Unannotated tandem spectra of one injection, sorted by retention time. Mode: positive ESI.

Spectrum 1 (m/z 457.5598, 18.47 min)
**intense, above 33% of base peak** 121.0417

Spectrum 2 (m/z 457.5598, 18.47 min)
**intense, above 33% of base peak** 121.0253
**faint, below 8%** 122.0637,439.3050,123.1028

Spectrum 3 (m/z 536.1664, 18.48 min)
**intense, above 33% of base peak** 281.0519,299.0623,415.0378,149.0452
**moderate, 8-33%** 341.0188,147.0661,344.9773,221.0850,326.9666,359.0296,223.0643
**faint, below 8%** 167.0559,239.0957,355.0707,225.0433,503.1090

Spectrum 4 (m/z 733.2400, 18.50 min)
**intense, above 33% of base peak** 684.1757,184.0655
**moderate, 8-33%** 683.3026
**faint, below 8%** 237.0741,238.0614,185.0992,239.1147

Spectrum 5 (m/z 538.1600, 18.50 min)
**intense, above 33% of base peak** 283.0490,281.0519,149.0452,417.0356,301.0600,299.0621,282.0524
**moderate, 8-33%** 147.0659,300.0627,346.9747,151.0419,343.0164,328.9642,221.0850,416.0384,223.0696,361.0271,415.0368

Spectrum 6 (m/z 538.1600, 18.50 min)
**intense, above 33% of base peak** 521.1084,505.0858
**moderate, 8-33%** 520.1778,283.0533,281.0540
**faint, below 8%** 504.0842,282.0499,301.0020,521.8253

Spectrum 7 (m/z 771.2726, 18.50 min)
**intense, above 33% of base peak** 711.4073,712.3879
**faint, below 8%** 184.1624,587.4952,683.0596,754.8372

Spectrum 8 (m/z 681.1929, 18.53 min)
**intense, above 33% of base peak** 237.0547
**moderate, 8-33%** 162.9995,311.1087,385.1184,459.1023
**faint, below 8%** 207.0586,222.9469,429.1450

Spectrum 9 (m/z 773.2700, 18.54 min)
**intense, above 33% of base peak** 714.5753,756.4012,198.1638,517.2874
**moderate, 8-33%** 669.5023,403.1445,654.4212,610.0829,728.0359,713.3898,717.4504,683.4171,555.3173
**faint, below 8%** 385.4244

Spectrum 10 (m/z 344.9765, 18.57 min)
**intense, above 33% of base peak** 151.0196,326.3307,327.2661
**moderate, 8-33%** 328.2239,97.1138,303.9452,299.3094

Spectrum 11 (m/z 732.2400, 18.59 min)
**intense, above 33% of base peak** 184.0736,237.0798
**moderate, 8-33%** 239.0763,238.0806
**faint, below 8%** 311.0985,163.0608

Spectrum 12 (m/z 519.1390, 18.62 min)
**intense, above 33% of base peak** 281.0518,299.0622,149.0450
**moderate, 8-33%** 344.9769,415.0379,147.0660,326.9661,221.0847,341.0176
**faint, below 8%** 359.0277,167.0560,239.0949,223.0650,225.0421,207.0319

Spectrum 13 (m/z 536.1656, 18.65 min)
**intense, above 33% of base peak** 281.0518,299.0622,415.0377,149.0452
**moderate, 8-33%** 147.0660,341.0186,344.9770,326.9663,221.0849,223.0642,359.0293
**faint, below 8%** 167.0557,239.0954,355.0709,503.1079,225.0432

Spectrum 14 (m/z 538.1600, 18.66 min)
**intense, above 33% of base peak** 521.1454,505.1266
**moderate, 8-33%** 283.0546
**faint, below 8%** 281.0679,282.1215,519.9243

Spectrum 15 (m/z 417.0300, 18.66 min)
**intense, above 33% of base peak** 417.0350,346.9749,328.9641,345.9779,327.9661
**moderate, 8-33%** 344.9769,326.9662
**faint, below 8%** 401.0064,248.9749,289.0842,217.9454,218.0871,236.2013,343.0104,357.3918

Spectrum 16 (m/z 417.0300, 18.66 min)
**intense, above 33% of base peak** 328.9579,327.9458
**moderate, 8-33%** 326.9843,346.9867,346.0618
**faint, below 8%** 330.0565,399.2214,348.0525,345.0512,400.0605,185.1744,402.0158,165.0025

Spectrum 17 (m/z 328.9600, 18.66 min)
**intense, above 33% of base peak** 328.9641
**faint, below 8%** 312.9427,313.9417,270.3135

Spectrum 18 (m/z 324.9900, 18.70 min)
**intense, above 33% of base peak** 324.9873
**faint, below 8%** 309.9640

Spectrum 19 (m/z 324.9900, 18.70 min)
**intense, above 33% of base peak** 307.2745
**moderate, 8-33%** 208.9591,306.0815,265.0995,107.0385,289.3138,109.0493,207.1637,269.3157,280.0626,309.1101,96.0823,149.1104
**faint, below 8%** 152.1037,196.9640,211.1038,123.9561,261.1868

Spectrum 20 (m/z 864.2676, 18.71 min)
**intense, above 33% of base peak** 355.0705,237.0798,341.0183,281.0516
**moderate, 8-33%** 285.0104,359.0294,299.0619,266.9998,429.0894,223.0643,149.0452
**faint, below 8%** 225.0438,221.0849,621.4919,622.4894,415.0355,147.0669,311.1004

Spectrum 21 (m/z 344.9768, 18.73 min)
**intense, above 33% of base peak** 328.0441,327.2287,285.1344,203.1538,304.0289
**moderate, 8-33%** 271.1204,249.0465,255.1639,328.8645,288.8965,201.1349,163.1832,241.2846

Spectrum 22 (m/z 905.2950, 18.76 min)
**intense, above 33% of base peak** 817.2319,831.1661,849.0283,846.6118,683.1717,743.4078
**moderate, 8-33%** 888.9695,569.3790,828.0417,649.3483,661.4904,885.6889,845.7919,875.7911,844.7276,415.1848,221.1255,718.7099

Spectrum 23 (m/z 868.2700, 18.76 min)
**intense, above 33% of base peak** 357.0692,237.0785,355.0708,361.0248,356.0706,561.3613
**moderate, 8-33%** 335.9300,540.0162,245.8244,222.0948,736.9279,735.8419,465.4478,180.1754,220.0884,107.8551

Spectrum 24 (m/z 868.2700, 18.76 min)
**intense, above 33% of base peak** 819.2026
**moderate, 8-33%** 357.0893,818.2780,833.1689,356.1122,355.0554,358.0436,359.1142,581.1141,505.1678
**faint, below 8%** 431.1132,579.1805,447.0803,373.0819,507.0519,446.1199,506.1849,448.1691

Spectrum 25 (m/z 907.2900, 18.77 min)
**intense, above 33% of base peak** 847.6317,846.5752,818.9933,430.1331,650.2075
**moderate, 8-33%** 504.3734,625.3655,787.2156,821.4902,685.1481,603.5006,857.6132,479.4579,889.8706,874.3021,848.8619,478.4927,602.2698

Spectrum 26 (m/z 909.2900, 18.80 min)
**intense, above 33% of base peak** 625.6812,504.2621,627.5673,780.5834,526.4037,781.4573,767.1600,892.8042,853.6077
**moderate, 8-33%** 849.6759,390.0241,613.1008,478.3711,789.4052,848.4347,591.3737,747.2036,877.6520

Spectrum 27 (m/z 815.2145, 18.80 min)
**intense, above 33% of base peak** 755.6406,780.7294,756.5914,355.1427
**moderate, 8-33%** 797.8128,631.5511,674.0060,632.7177,558.3629,502.4169,755.0009,451.7300,798.8277,503.2885,778.8688,526.3657,745.6293,673.2784

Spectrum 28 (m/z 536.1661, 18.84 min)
**intense, above 33% of base peak** 281.0521,299.0625,415.0381,149.0453
**moderate, 8-33%** 147.0661,221.0849,344.9775,341.0188,326.9667,223.0644,359.0297
**faint, below 8%** 167.0558,239.0959,225.0432,355.0717

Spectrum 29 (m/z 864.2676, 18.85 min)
**intense, above 33% of base peak** 355.0704,237.0800,341.0188
**moderate, 8-33%** 281.0511,359.0276,285.0110,299.0613,149.0451,267.0002,223.0652,225.0418
**faint, below 8%** 221.0861,429.0872,311.0926,733.5871,284.2575,285.0934,256.1895

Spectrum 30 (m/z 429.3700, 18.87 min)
**intense, above 33% of base peak** 165.0770,341.0285
**moderate, 8-33%** 411.4258,163.1187,401.3343,205.1236,359.0652,219.1630,342.0708
**faint, below 8%** 175.1120,191.1331,149.0850,233.2190,201.1370,303.1984,177.1470,289.3304,317.3469

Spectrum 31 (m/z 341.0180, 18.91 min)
**intense, above 33% of base peak** 324.9333,325.9604
**moderate, 8-33%** 323.1089,305.3031,326.9368
**faint, below 8%** 299.1910,281.2982,209.1200,211.1144,297.2987,210.1633,285.1679,283.0549,137.1564,181.1418,235.1830,239.2598,263.2197

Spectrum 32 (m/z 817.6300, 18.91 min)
**intense, above 33% of base peak** 759.6240
**moderate, 8-33%** 728.9904,503.4069,729.9227,800.6200,781.7463,575.4458,183.9630,780.7294,757.6146,634.5037,676.6450,758.6181,799.4886
**faint, below 8%** 502.5673,732.9267,788.3072,595.9771

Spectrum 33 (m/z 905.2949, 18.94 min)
**intense, above 33% of base peak** 817.0341,887.6588,845.5748,732.8781,780.5887,743.4622,840.8251
**moderate, 8-33%** 683.1055,849.4768,828.4929,781.8292,503.3237,804.1915,565.1983,575.4104,518.1895,327.2466,745.7124

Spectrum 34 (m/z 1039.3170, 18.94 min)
**intense, above 33% of base peak** 971.1575,780.6973,555.1802,876.8624,807.7791,1008.6837,816.3801,921.6776
**moderate, 8-33%** 562.2253,468.0791,963.7006,594.0799,980.6155,986.8515,1022.8578,722.6719,951.2156,989.4864

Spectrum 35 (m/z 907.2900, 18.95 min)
**intense, above 33% of base peak** 847.4507
**moderate, 8-33%** 851.0614,822.2560,851.7399,780.7092,848.7078,787.5129,888.6190,889.6308,222.2566,624.2668,806.9030,870.9004,497.2295,724.5869
**faint, below 8%** 728.6596,745.1683,871.5312

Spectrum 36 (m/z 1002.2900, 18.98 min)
**intense, above 33% of base peak** 357.0690,355.0704,356.0711,281.0511,285.0103,361.0268,343.0172,341.0178,287.0081,266.9998,286.0095,358.0690,282.0514,149.0452,342.0189
**moderate, 8-33%** 359.0325,299.0600,283.0486

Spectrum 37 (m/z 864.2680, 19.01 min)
**intense, above 33% of base peak** 623.5020,747.4957,146.9820,355.0700,806.5662
**moderate, 8-33%** 601.5198,237.0790,281.0528,341.0208,359.0336,285.0096
**faint, below 8%** 149.0460,225.0459,681.5446,667.1875,223.0638,607.1666,731.3132

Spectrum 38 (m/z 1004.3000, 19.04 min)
**intense, above 33% of base peak** 988.2266,1002.6212

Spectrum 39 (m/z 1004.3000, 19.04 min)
**intense, above 33% of base peak** 969.2955,968.4510
**moderate, 8-33%** 431.1036,507.1584,433.0924,432.0949,506.1017,505.1427,357.1414,358.1447,373.1902,356.0863
**faint, below 8%** 355.0932,508.2807,281.0558,430.1935,283.1710,967.1520

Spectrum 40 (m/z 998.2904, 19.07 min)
**intense, above 33% of base peak** 355.0705,341.0185,281.0518,285.0101,359.0294
**moderate, 8-33%** 299.0623,266.9996,149.0449,225.0436,429.0905,223.0643
**faint, below 8%** 221.0846,415.0392,147.0656,371.1021,344.9752,215.9460

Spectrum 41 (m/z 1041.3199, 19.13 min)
**intense, above 33% of base peak** 1025.1434,956.5576,983.5868,999.3314,813.7283,1024.3687,982.5582,1013.0846
**moderate, 8-33%** 807.7463,732.0364,408.2752,1009.0889,812.7662,340.1576,743.7750,868.8837,423.2521,895.9138

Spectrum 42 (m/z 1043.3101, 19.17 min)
**intense, above 33% of base peak** 1027.1268,1025.5708,961.6721,742.7100,1007.1124,958.7434,985.8178,957.7941,804.6666,940.4070,743.6687
**moderate, 8-33%** 953.4481,910.8621,960.7638,999.6996,791.6173,813.5261,548.4517

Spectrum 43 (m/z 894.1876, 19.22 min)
**intense, above 33% of base peak** 859.0757,877.1774,845.0610
**moderate, 8-33%** 861.0571,876.5629,757.0107
**faint, below 8%** 771.0696,787.1896,859.7603

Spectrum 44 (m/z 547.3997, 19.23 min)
**intense, above 33% of base peak** 305.1272,435.2565
**moderate, 8-33%** 323.1141
**faint, below 8%** 192.9838

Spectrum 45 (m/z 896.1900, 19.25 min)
**intense, above 33% of base peak** 670.9563,149.0451,596.9372,536.9706
**moderate, 8-33%** 221.0847,147.0660,669.9634,534.9677,594.9368,535.9681,668.9618,595.9379,462.9468,281.0488,400.9858,460.9517
**faint, below 8%** 167.0561,809.4462

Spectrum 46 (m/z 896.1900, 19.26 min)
**intense, above 33% of base peak** 861.1279,879.1335,847.1751
**moderate, 8-33%** 863.1413
**faint, below 8%** 759.1456,861.7367,846.3322,773.1467,877.6027

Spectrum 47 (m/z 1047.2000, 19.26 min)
**intense, above 33% of base peak** 996.0685,1012.2005
**moderate, 8-33%** 1011.4880
**faint, below 8%** 908.1507,962.6761,965.6909,1030.0300,996.8237

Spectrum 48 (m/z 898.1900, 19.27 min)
**intense, above 33% of base peak** 863.2484,881.1262,849.2150
**moderate, 8-33%** 862.5671,865.1844
**faint, below 8%** 848.5492,761.1082,881.7775,864.4602,879.6164,760.0989

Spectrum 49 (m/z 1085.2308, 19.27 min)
**intense, above 33% of base peak** 1001.2977,1004.2018,1068.5029,801.6360
**moderate, 8-33%** 857.9503,666.8585,1050.8545,727.5999,882.6116,1049.9039,751.4370,783.4479,283.1231,826.4409,540.4494,806.8358,997.4699,820.6984

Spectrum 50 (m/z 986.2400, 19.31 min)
**intense, above 33% of base peak** 969.1849
**moderate, 8-33%** 968.3321,879.1509
**faint, below 8%** 878.4991,847.1871,935.3425,921.2656,848.7389,877.4482,729.1694,950.2742,926.3285,951.1494

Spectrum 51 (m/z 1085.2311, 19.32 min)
**intense, above 33% of base peak** 1000.5053,1035.0046,1027.5293,806.5555,1053.6125,882.8318,1003.5370,957.2387,535.0714,823.8793
**moderate, 8-33%** 1067.0803,1025.4390,814.7105,955.4975,847.0089,1010.9658,809.1742,807.6905

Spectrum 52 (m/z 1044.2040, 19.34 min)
**intense, above 33% of base peak** 993.0978,1009.1112
**moderate, 8-33%** 992.3673
**faint, below 8%** 904.8637,1007.8563,806.6194,978.9860,891.1846

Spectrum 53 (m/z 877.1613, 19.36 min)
**intense, above 33% of base peak** 787.0994,771.0549,859.1078,845.2820
**moderate, 8-33%** 789.0491,757.1566,840.5930,841.6674,789.9872,534.9899,401.0772,860.2520,478.3914
**faint, below 8%** 528.4175,683.0523,861.2251,806.6985,785.6202

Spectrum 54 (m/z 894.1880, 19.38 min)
**intense, above 33% of base peak** 877.0292,859.0952
**moderate, 8-33%** 787.0523,845.1174,771.0164
**faint, below 8%** 861.1412,875.6406,877.7918,757.0623,808.6099

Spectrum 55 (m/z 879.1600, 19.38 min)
**intense, above 33% of base peak** 579.3817,613.2700
**moderate, 8-33%** 669.3342,369.1842,557.2086,313.1202,391.2251
**faint, below 8%** 181.0251,596.9366,254.8543,394.2843,618.6035,296.8123,348.3277,430.8820,700.0751,714.9066

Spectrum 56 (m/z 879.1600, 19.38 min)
**intense, above 33% of base peak** 579.3652
**moderate, 8-33%** 823.5132,669.2982,773.0643,789.0852,861.1269
**faint, below 8%** 613.2738,847.1107,772.1898,787.9689,791.1011,758.9355

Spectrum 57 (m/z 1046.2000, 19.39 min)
**intense, above 33% of base peak** 995.1774,1011.1857
**moderate, 8-33%** 1010.2727,994.1959,806.6200,907.0444
**faint, below 8%** 1012.2590,964.4447,987.7612,981.2248,996.7929

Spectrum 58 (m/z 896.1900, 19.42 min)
**intense, above 33% of base peak** 879.0643
**moderate, 8-33%** 789.0518,861.0806,877.9258,773.0003,847.0229
**faint, below 8%** 788.1601,863.1312,787.1691

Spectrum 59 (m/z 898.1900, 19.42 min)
**intense, above 33% of base peak** 881.0536
**moderate, 8-33%** 791.1048,863.0096,879.7842,849.1849,790.1701
**faint, below 8%** 775.1877,789.2600,774.4759,865.2120

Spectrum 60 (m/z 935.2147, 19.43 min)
**intense, above 33% of base peak** 900.3033,530.2247
**moderate, 8-33%** 806.6881,604.2268,529.2003,814.6772,603.3417,807.6847,876.6883,456.1449,678.2207,815.7308,490.3822,858.0302,846.9694,831.6870,899.1943,863.4412

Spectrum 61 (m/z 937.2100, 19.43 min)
**intense, above 33% of base peak** 879.5800
**moderate, 8-33%** 902.4352,806.7007,817.2217,589.5858
**faint, below 8%** 852.5153,880.3286,848.9415,807.6032,693.2631,680.4064,911.1870,553.3531,769.5570,884.4352,490.5128,774.1720,606.2994

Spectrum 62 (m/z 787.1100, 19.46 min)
**intense, above 33% of base peak** 184.0911
**moderate, 8-33%** 185.0846,186.0611
**faint, below 8%** 498.4929

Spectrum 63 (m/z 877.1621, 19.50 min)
**intense, above 33% of base peak** 771.0327,787.0968,859.1227
**moderate, 8-33%** 845.1258,792.6832,860.2803,818.6511,757.2060,788.9608,819.6528,791.6169,817.5659,840.5814,789.9577,788.0237
**faint, below 8%** 794.6509,861.2450,686.6015

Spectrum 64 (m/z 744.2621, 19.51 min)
**intense, above 33% of base peak** 681.1938
**moderate, 8-33%** 237.0651,429.0404,680.4931
**faint, below 8%** 667.1555,695.1221,355.0452,728.1601,251.0620,311.0927,445.0638

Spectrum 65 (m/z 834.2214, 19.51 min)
**intense, above 33% of base peak** 184.0736,355.0706
**moderate, 8-33%** 281.0518,285.0102,223.0640,146.9820,341.0186,299.0620,650.5202,266.9994,359.0298
**faint, below 8%** 225.0432,628.5401,125.0001,429.0907,149.0454,207.0324,185.0769

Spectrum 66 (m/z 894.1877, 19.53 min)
**intense, above 33% of base peak** 876.9728
**moderate, 8-33%** 787.2005,771.1269,786.5417,845.1006,875.6787
**faint, below 8%** 859.0347,877.7963,861.0585,808.6772,833.5490

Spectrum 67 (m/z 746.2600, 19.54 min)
**intense, above 33% of base peak** 237.0799,184.0737
**moderate, 8-33%** 239.0764,238.0804,251.0955
**faint, below 8%** 223.0643,163.0606,225.0444,253.0920,311.0993,313.0968,252.0965

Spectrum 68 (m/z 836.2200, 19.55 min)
**intense, above 33% of base peak** 184.0737
**moderate, 8-33%** 355.0704,357.0685,281.0516,185.0772,356.0714,223.0645
**faint, below 8%** 285.0102,299.0617,283.0486,341.0197,225.0452,267.0009,282.0522,359.0281,343.0157,125.0004,342.0185

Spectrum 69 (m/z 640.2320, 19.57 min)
**intense, above 33% of base peak** 237.0551
**moderate, 8-33%** 371.0721,311.0546
**faint, below 8%** 385.0478,459.0811,355.0256,207.0390,519.1622,533.0950

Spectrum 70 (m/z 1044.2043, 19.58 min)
**intense, above 33% of base peak** 1009.2115,993.0726
**moderate, 8-33%** 1008.5922,937.0275,905.1352,921.1147,1027.2020
**faint, below 8%** 789.6664,1026.5439,1011.2031,986.6792,995.1545,788.6564,985.6502,984.6636,833.5984,979.1445,1025.8320

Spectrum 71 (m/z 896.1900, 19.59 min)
**intense, above 33% of base peak** 879.1216,847.1694
**moderate, 8-33%** 863.3266,789.1044,862.7150,861.2553
**faint, below 8%** 758.9908,846.4603,773.0995,877.7386,685.0146,788.1149,771.3409

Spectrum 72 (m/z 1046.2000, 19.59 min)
**intense, above 33% of base peak** 1010.9931,995.1866
**moderate, 8-33%** 939.1028,907.1444,1028.9349,923.0151
**faint, below 8%** 994.5303,1011.8649,937.3719,981.2449,988.5782,818.9827,1013.3068,804.6618,971.0802,986.5214

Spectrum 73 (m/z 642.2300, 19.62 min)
**intense, above 33% of base peak** 237.0798,239.0764
**moderate, 8-33%** 238.0805
**faint, below 8%** 311.0987,313.0961

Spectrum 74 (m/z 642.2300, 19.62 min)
**intense, above 33% of base peak** 237.0633,239.0735,238.0850
**moderate, 8-33%** 373.1037,311.1605,313.1177,371.1581
**faint, below 8%** 387.1998,372.1740,312.1851,461.2277,521.0286,386.1965,355.0735,357.0913,610.3434,535.2507,385.2129

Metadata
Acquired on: LTQ Velos ETD
Method: lipidomics LC-MS/MS positive mode
Run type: pooled QC
Project: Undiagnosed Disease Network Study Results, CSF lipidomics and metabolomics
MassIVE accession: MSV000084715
